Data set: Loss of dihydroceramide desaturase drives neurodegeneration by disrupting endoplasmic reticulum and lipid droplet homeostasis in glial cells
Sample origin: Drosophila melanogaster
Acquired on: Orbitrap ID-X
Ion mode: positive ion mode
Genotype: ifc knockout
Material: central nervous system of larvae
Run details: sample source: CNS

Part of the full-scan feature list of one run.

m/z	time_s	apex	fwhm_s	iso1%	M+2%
253.239	1047	1.0e5	23	-	-
746.606	1048	1.9e5	9	46	14
608.525	1048	1.2e5	7	47	-
327.895	1049	5.7e4	24	-	-
620.525	1050	8.7e4	5	49	-
625.480	1050	8.5e4	5	44	-
691.487	1051	8.1e4	5	49	-
844.081	1051	5.2e4	4	100	-
775.677	1051	5.0e4	6	-	-
648.556	1051	7.7e4	5	41	-
752.601	1052	1.9e5	6	57	14
1070.641	1052	6.4e4	7	76	53
776.517	1052	7.2e4	5	-	-
1026.324	1053	5.5e4	7	-	-
754.536	1054	1.5e5	6	48	11
242.917	1054	1.1e5	26	-	-
1028.322	1054	9.7e4	5	-	-
264.899	1054	4.6e4	24	-	-
1039.314	1054	2.4e5	5	101	88
794.073	1054	5.6e4	3	50	-
864.266	1055	2.2e5	5	75	63
1048.813	1055	9.6e4	6	70	30
1029.320	1055	7.6e4	5	40	36
288.922	1055	5.5e4	27	-	-
891.277	1055	1.7e5	5	61	46
524.910	1055	1.0e5	6	64	-
905.293	1055	4.3e4	5	79	65
574.918	1056	4.4e4	4	75	-
450.431	1057	1.4e5	7	38	-
559.517	1058	1.7e5	14	-	-
584.572	1058	1.5e5	5	31	-
611.628	1058	5.7e4	13	-	-
641.655	1058	8.9e4	5	55	-
539.542	1058	8.5e4	13	-	-
522.525	1058	8.0e4	5	40	-
684.614	1058	7.7e4	5	47	-
762.601	1058	2.6e5	7	50	11
627.640	1058	1.5e5	5	47	11
225.207	1059	1.6e5	29	15	-
585.593	1059	6.7e4	5	39	-
610.624	1059	1.2e5	17	-	-
581.573	1059	7.8e4	19	-	-
608.525	1059	5.9e4	6	32	-
770.570	1060	1.9e5	6	45	14
758.569	1060	1.6e5	9	-	-
678.543	1060	1.4e5	6	43	11
560.521	1060	6.4e4	13	-	-
584.600	1060	5.9e4	9	-	-
702.543	1060	1.9e5	6	-	-
759.573	1061	8.3e4	9	-	-
703.546	1061	8.9e4	7	-	-
691.487	1063	7.9e4	6	47	16
562.477	1064	5.8e4	5	-	-
532.439	1065	3.3e5	5	34	6
603.521	1065	6.0e4	5	-	-
515.413	1065	3.0e5	5	30	6
616.533	1065	6.1e4	5	42	-
602.518	1066	1.6e5	5	-	-
573.466	1066	7.5e4	4	31	-
559.450	1066	6.5e4	5	-	-
895.575	1066	7.5e4	6	-	-
810.598	1067	3.0e5	8	52	15
595.588	1067	1.2e5	19	46	14
946.468	1067	8.2e4	9	-	-
634.540	1068	1.0e5	6	-	-
639.496	1068	6.0e4	4	42	-
828.487	1068	4.5e4	8	-	-
1493.170	1068	6.0e4	4	-	-
878.480	1068	5.4e4	8	-	-
817.513	1068	5.3e4	8	-	-
789.515	1068	8.1e4	7	-	-
806.481	1068	5.8e4	8	-	-
947.471	1068	4.6e4	8	-	-
902.504	1069	1.4e5	8	51	-
742.514	1069	1.3e5	7	38	-
750.529	1069	9.2e4	6	-	-
805.500	1069	8.0e4	6	43	-
635.544	1069	4.4e4	5	-	-
924.486	1069	1.1e5	8	44	-
811.518	1069	8.8e4	8	-	-
832.653	1069	7.4e4	3	-	-
777.648	1069	5.5e4	6	-	-
1492.165	1069	5.0e4	5	-	-
1430.090	1070	1.8e5	5	83	41
810.493	1070	1.2e5	8	-	-
816.510	1070	1.0e5	8	-	-
880.522	1070	9.2e4	7	46	-
531.408	1070	7.2e4	2	-	-
846.669	1070	4.5e4	3	46	-
1474.054	1070	4.3e4	5	104	-
833.500	1070	2.1e5	9	-	-
1452.072	1070	1.0e5	5	95	-
764.496	1070	7.8e4	8	40	-
918.476	1070	5.8e4	10	-	-
788.511	1070	1.8e5	7	-	-
730.573	1071	7.8e4	4	-	-
895.470	1071	5.0e4	8	-	-
749.616	1071	4.7e4	5	-	-
834.504	1071	8.6e4	10	-	-
811.496	1071	6.1e4	6	30	-
940.452	1071	4.4e4	8	63	-
827.483	1071	6.8e4	9	-	-
840.572	1072	8.6e4	7	56	18
968.450	1072	4.5e4	9	-	-
750.541	1073	5.3e4	6	-	-
820.597	1075	6.6e4	7	-	-
720.554	1077	3.5e5	6	42	11
802.285	1077	4.7e4	5	67	-
242.917	1077	9.4e4	8	-	-
774.253	1077	2.3e5	5	74	48
801.264	1077	1.2e5	4	57	46
742.536	1077	6.8e4	5	52	-
712.609	1080	5.6e4	12	-	-
944.491	1080	4.7e4	4	57	-
768.527	1080	6.7e4	3	-	-
569.570	1080	6.3e4	18	-	-
859.516	1081	1.8e5	4	45	14
790.512	1081	5.7e4	5	-	-
928.520	1081	1.0e5	5	46	-
842.525	1081	7.1e4	4	45	-
950.501	1081	7.1e4	5	42	-
837.533	1081	7.0e4	5	34	-
568.566	1082	1.4e5	18	-	-
972.483	1082	6.1e4	5	-	-
815.530	1082	5.4e4	5	-	-
817.679	1082	3.5e5	6	54	17
831.695	1082	3.2e5	6	49	13
836.508	1082	8.8e4	5	53	-
1482.122	1082	8.3e4	3	113	46
766.553	1082	5.0e4	6	-	-
589.555	1083	2.9e5	6	42	10
1460.140	1083	2.0e5	4	91	47
814.526	1083	9.5e4	6	-	-
906.538	1083	6.2e4	5	46	-
755.565	1083	4.5e4	5	-	-
803.663	1083	4.4e4	5	53	-
768.531	1084	7.6e4	4	60	19
502.316	1084	7.6e4	17	-	-
739.627	1084	5.4e4	8	-	-
531.351	1084	5.2e4	13	-	-
774.612	1084	5.6e4	4	48	-
1498.116	1084	1.9e5	5	94	-
842.671	1084	5.6e4	7	-	-
572.394	1084	4.8e4	11	-	-
210.134	1085	1.3e5	11	-	-
738.624	1085	1.0e5	9	-	-
1498.616	1085	5.0e4	4	62	-
766.044	1085	4.8e4	6	-	-
819.658	1085	8.2e4	6	49	-
710.593	1085	7.0e4	8	43	-
1138.824	1085	5.6e4	4	50	-
831.523	1085	1.0e5	8	30	-
790.606	1085	8.4e4	5	37	-
771.560	1085	7.1e4	8	-	-
688.609	1085	6.4e4	5	-	-
814.635	1085	4.6e4	5	60	-
922.533	1086	9.5e4	7	59	18
853.503	1086	6.7e4	11	-	-
717.591	1086	5.7e4	5	31	-
944.514	1086	1.3e5	8	-	-
747.603	1086	1.0e5	3	-	-
804.623	1086	6.7e4	5	39	-
765.542	1086	6.0e4	4	-	-
830.521	1087	2.2e5	7	-	-
784.524	1087	1.9e5	6	56	-
431.384	1087	1.1e5	17	26	-
848.515	1087	9.2e4	17	-	-
750.581	1087	9.2e4	7	-	-
858.520	1087	8.9e4	8	-	-
806.507	1087	6.8e4	8	62	-
852.503	1087	1.4e5	8	-	-
847.511	1087	8.5e4	8	-	-
461.273	1087	4.3e4	11	-	-
869.494	1087	8.9e4	8	38	-
920.490	1087	4.8e4	8	-	-
966.496	1088	8.0e4	8	45	22
773.588	1088	2.1e5	7	-	-
875.510	1088	1.9e5	8	43	15
848.492	1088	5.9e4	6	46	-
945.518	1088	5.8e4	8	-	-
853.529	1088	1.4e5	8	51	-
820.495	1088	5.6e4	9	-	-
960.485	1088	5.6e4	6	-	-
794.567	1090	7.1e4	7	54	-
988.478	1090	6.6e4	7	-	-
774.592	1091	6.0e4	7	25	-
473.265	1091	4.5e4	7	-	-
589.480	1091	1.1e5	5	43	-
584.525	1091	7.2e4	6	36	-
612.556	1091	4.9e4	3	-	-
666.500	1092	5.7e4	7	93	-
691.487	1092	5.1e4	8	62	-
584.473	1095	4.6e4	28	-	-
220.935	1096	1.0e5	38	-	-
242.917	1097	8.7e4	37	-	-
794.584	1097	6.3e4	5	-	-
802.573	1097	4.8e4	9	-	-
764.638	1098	5.5e4	7	-	-
781.572	1098	8.2e4	8	-	-
795.588	1098	7.3e4	4	-	-
